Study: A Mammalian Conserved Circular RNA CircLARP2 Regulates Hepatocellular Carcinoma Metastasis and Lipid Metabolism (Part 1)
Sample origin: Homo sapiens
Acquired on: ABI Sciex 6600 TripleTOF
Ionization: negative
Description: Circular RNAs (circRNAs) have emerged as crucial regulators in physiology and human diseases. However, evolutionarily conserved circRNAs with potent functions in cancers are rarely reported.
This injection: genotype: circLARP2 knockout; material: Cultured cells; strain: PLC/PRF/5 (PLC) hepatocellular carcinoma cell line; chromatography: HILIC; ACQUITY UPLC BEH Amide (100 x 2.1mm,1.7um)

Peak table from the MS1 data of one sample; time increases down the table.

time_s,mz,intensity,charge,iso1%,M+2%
526,540.4651,2.4e5,-,-,-
526,1480.0608,2.3e5,-,-,-
526,960.4766,1.6e5,-,-,-
526,998.4924,1.1e5,-,-,-
526,1603.0797,1.1e5,-,-,-
527,740.5265,1.2e6,-,-,-
527,876.5782,6.3e5,1,54,-
527,771.5208,5.4e5,-,-,-
527,936.5228,3.0e5,-,-,-
527,892.4891,2.3e5,1,43,-
527,880.6104,2.1e5,1,54,-
527,930.5054,1.4e5,-,-,-
527,977.5418,1.3e5,-,-,-
527,645.5000,1.2e5,-,-,-
528,868.5351,1.0e6,-,-,-
528,831.5547,7.4e5,1,51,-
528,915.5263,2.6e5,1,55,-
528,1007.5123,1.7e5,-,-,-
528,858.5705,1.5e5,-,-,-
528,1015.5103,1.1e5,-,-,-
528,926.5943,1.1e5,-,-,-
529,953.5409,6.0e5,1,62,-
529,939.5248,5.3e5,1,52,-
529,820.5529,5.1e5,-,-,-
529,753.5355,1.6e5,-,-,-
530,843.5435,4.5e5,1,52,-
530,1297.7671,2.0e5,1,84,-
530,756.5211,1.9e5,1,50,-
530,819.5416,1.9e5,-,-,-
530,818.5366,1.6e5,-,-,-
530,779.5218,1.4e5,-,-,-
530,860.6411,1.3e5,1,56,-
530,1615.0805,1.2e5,1,67,-
531,1177.6866,9.5e5,1,59,26
531,1099.6701,2.8e5,1,70,66
531,1131.6805,2.2e5,1,46,-
531,823.5479,1.9e5,-,-,-
531,1021.5273,1.8e5,1,50,-
531,880.5349,1.5e5,-,-,-
531,718.5486,1.2e5,-,-,-
531,401.0792,1.1e5,-,-,-
532,894.5502,6.2e5,-,-,-
532,780.4826,5.2e5,1,33,-
532,1450.8083,3.1e5,1,86,-
532,962.5386,1.9e5,-,-,-
532,1245.6721,1.8e5,1,82,-
532,1239.6567,1.6e5,-,-,-
532,478.4281,1.5e5,-,-,-
532,896.5591,1.1e5,-,-,-
532,848.4699,1.0e5,-,-,-
533,706.4841,4.7e5,1,66,-
533,815.5087,3.3e5,-,-,-
533,570.4756,1.9e5,-,-,-
533,965.5403,1.8e5,1,52,-
533,918.5053,1.5e5,-,-,-
533,883.4951,1.1e5,-,-,-
533,715.4794,1.0e5,-,-,-
533,452.4125,9.6e4,-,-,-
535,856.5357,1.1e6,1,50,-
535,766.5405,6.5e5,1,52,13
535,524.4701,3.2e5,-,-,-
535,924.5228,2.8e5,1,57,-
535,778.5183,1.7e5,-,-,-
535,796.5735,1.6e5,-,-,-
535,768.4828,1.4e5,-,-,-
535,1532.0928,1.2e5,-,-,-
535,1544.0910,1.2e5,-,-,-
535,986.4913,1.2e5,-,-,-
535,842.4536,1.2e5,-,-,-
536,876.6136,1.0e6,1,54,16
536,990.6017,2.2e5,1,55,-
536,804.5778,1.3e5,1,64,-
536,766.5053,1.3e5,1,57,-
536,1570.1067,1.2e5,-,-,-
537,1204.6473,4.0e5,1,79,29
537,900.5783,2.9e5,1,46,-
537,784.5529,2.8e5,-,-,-
537,895.5532,2.7e5,-,-,-
537,1085.6620,2.0e5,-,-,-
537,1195.7369,1.5e5,1,71,-
537,906.5519,1.1e5,-,-,-
537,1220.6147,1.1e5,-,-,-
537,1506.0728,1.0e5,-,-,-
538,804.4825,9.1e5,1,51,-
538,1058.6441,5.7e5,1,75,50
538,872.4689,2.3e5,1,47,-
538,1152.6280,2.1e5,1,73,-
538,915.6022,1.8e5,-,-,-
538,1198.6310,1.7e5,-,-,-
538,866.4527,1.5e5,1,56,-
539,821.6053,5.4e5,-,-,-
539,1090.6527,2.4e5,1,55,-
539,1191.7747,1.8e5,1,82,-
539,236.1056,1.6e5,-,-,-
539,566.4807,1.5e5,-,-,-
539,719.4490,1.5e5,1,66,-
539,618.4522,1.4e5,-,-,-
540,1179.7411,1.0e6,1,76,28
540,733.5054,2.9e5,1,38,-
540,1545.0839,1.5e5,-,-,-
